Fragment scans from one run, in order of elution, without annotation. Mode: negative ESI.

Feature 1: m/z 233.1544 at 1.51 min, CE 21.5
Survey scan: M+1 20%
mz	intensity
83.0487	0.01
159.0651	0.02
188.9414	0.02
233.1542	1.00

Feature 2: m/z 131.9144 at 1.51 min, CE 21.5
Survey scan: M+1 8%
mz	intensity
70.8906	0.03
99.9243	0.11
100.9321	0.07
115.9193	1.00

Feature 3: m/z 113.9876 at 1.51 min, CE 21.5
mz	intensity
68.9942	1.00
69.9976	0.90
97.9298	0.52
113.9876	0.18

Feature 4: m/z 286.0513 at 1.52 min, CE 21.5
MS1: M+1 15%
mz	intensity
99.9121	0.06
99.9242	0.15
110.1333	0.05
115.9193	0.54
116.9270	0.37
137.9856	0.06
175.8664	0.05
242.0614	0.23
257.0465	0.06
260.0722	1.00
286.0508	0.13

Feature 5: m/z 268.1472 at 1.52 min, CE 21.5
mz	intensity
59.0123	0.09
193.8485	0.04
211.0924	0.07
224.1734	0.06
240.1658	0.05
268.1469	1.00

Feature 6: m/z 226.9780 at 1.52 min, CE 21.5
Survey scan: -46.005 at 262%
mz	intensity
51.0740	0.08
66.0259	0.07
93.0438	0.08
112.9843	1.00
183.1024	0.07

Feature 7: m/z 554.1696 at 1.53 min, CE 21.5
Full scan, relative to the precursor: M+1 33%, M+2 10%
mz	intensity
84.1204	0.01
98.8572	0.01
100.9320	0.12
115.9193	0.27
158.9744	1.00
159.0485	0.01

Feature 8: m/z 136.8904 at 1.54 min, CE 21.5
mz	intensity
50.0198	0.02
79.0860	0.02
91.8575	0.02
92.8989	0.02
93.0332	0.13
136.8905	1.00

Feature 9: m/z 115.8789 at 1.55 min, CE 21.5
mz	intensity
70.4373	0.14
99.9243	1.00

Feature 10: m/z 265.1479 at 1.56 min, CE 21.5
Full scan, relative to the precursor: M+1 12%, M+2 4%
mz	intensity
96.9582	0.01
265.1478	1.00

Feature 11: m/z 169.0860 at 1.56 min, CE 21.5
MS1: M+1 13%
mz	intensity
57.9715	0.03
71.0485	0.03
97.0642	0.04
109.8999	0.02
125.0591	0.03
125.0959	1.00
126.0991	0.03
134.8943	0.03
169.0860	0.35

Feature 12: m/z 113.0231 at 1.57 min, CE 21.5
mz	intensity
68.9942	1.00
70.1810	0.01

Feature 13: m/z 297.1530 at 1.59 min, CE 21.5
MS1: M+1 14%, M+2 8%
mz	intensity
67.9512	0.01
297.1528	1.00

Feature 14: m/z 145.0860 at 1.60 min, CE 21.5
mz	intensity
83.0487	0.01
99.0799	0.01
99.9244	0.09
100.9321	0.66
101.9322	0.08
115.9193	1.00
116.9195	0.12
116.9273	0.04
132.9220	0.01
145.0850	0.02

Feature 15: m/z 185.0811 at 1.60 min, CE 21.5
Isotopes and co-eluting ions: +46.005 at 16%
mz	intensity
70.9525	0.06
74.9526	0.06
99.9244	0.15
123.0798	0.09
125.0958	0.15
139.8875	0.10
140.8657	0.07
140.8985	0.26
141.0909	1.00
141.9035	0.10
156.8937	0.45
167.0707	0.07
185.0809	0.86

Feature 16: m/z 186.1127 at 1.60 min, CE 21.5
mz	intensity
95.9922	0.03
125.0959	0.58
139.8883	0.03
142.8972	0.04
158.8924	0.11
186.1127	1.00

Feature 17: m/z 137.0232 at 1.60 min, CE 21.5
mz	intensity
93.0332	0.46
94.8663	0.09
121.0363	0.10
137.0235	1.00

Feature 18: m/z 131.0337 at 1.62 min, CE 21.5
mz	intensity
53.0163	0.05
63.0173	0.05
85.0644	0.16
87.0437	0.34
98.9376	0.10
99.9244	0.54
113.9249	1.00
131.0340	0.14

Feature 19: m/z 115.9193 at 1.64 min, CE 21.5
mz	intensity
70.4141	0.02
99.9243	0.12
115.9193	1.00

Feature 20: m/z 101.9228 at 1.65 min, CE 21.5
mz	intensity
83.9293	0.01
99.9243	1.00
101.9226	0.36

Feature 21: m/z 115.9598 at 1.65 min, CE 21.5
mz	intensity
99.9243	1.00
115.9596	0.05

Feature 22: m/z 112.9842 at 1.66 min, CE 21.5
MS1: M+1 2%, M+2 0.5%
mz	intensity
68.9942	1.00
112.9842	0.09

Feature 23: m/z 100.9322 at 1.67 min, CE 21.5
mz	intensity
99.9243	0.27
100.8968	0.01
100.9246	0.31
100.9321	1.00
100.9643	0.01

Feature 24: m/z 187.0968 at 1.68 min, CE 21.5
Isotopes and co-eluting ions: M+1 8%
mz	intensity
59.0123	0.03
97.9299	0.03
99.9242	0.04
113.9249	0.06
115.9194	0.03
125.0959	0.48
126.0995	0.02
141.1273	0.02
142.8968	0.05
142.9437	0.02
143.8978	0.05
158.8922	0.05
159.8924	0.09
187.0969	1.00

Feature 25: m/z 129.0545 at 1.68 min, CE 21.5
mz	intensity
55.0292	0.22
84.9836	0.33
85.0278	0.33
99.9243	1.00
113.9940	0.23
114.0784	0.21
129.0546	0.62

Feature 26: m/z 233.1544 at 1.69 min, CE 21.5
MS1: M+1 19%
mz	intensity
70.8888	0.01
70.8930	0.01
233.1543	1.00

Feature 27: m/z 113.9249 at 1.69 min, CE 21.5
mz	intensity
68.9942	0.18
69.9976	0.19
97.9299	0.11
104.1162	0.01
113.9249	1.00

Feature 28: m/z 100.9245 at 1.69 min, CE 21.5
mz	intensity
83.9294	0.02
100.9246	1.00

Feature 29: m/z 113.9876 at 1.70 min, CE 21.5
mz	intensity
68.9942	1.00
69.9976	0.95
81.0855	0.04
97.9299	0.68
113.9877	0.14

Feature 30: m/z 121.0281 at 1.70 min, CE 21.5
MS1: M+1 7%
mz	intensity
70.3485	0.02
70.3763	0.08
70.3805	0.04
94.0283	0.03
121.0282	1.00

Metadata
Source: Solanum lycopersicum
Mass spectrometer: Thermo Q Exactive Plus Orbitrap
Study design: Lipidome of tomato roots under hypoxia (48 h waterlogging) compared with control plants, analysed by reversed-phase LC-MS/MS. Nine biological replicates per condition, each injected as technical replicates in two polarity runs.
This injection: method: C30 reversed phase, negative mode; material: roots; strain: Moneymaker; treatment: control (no waterlogging); extract: isopropanol/chloroform/methanol lipid extraction
Title: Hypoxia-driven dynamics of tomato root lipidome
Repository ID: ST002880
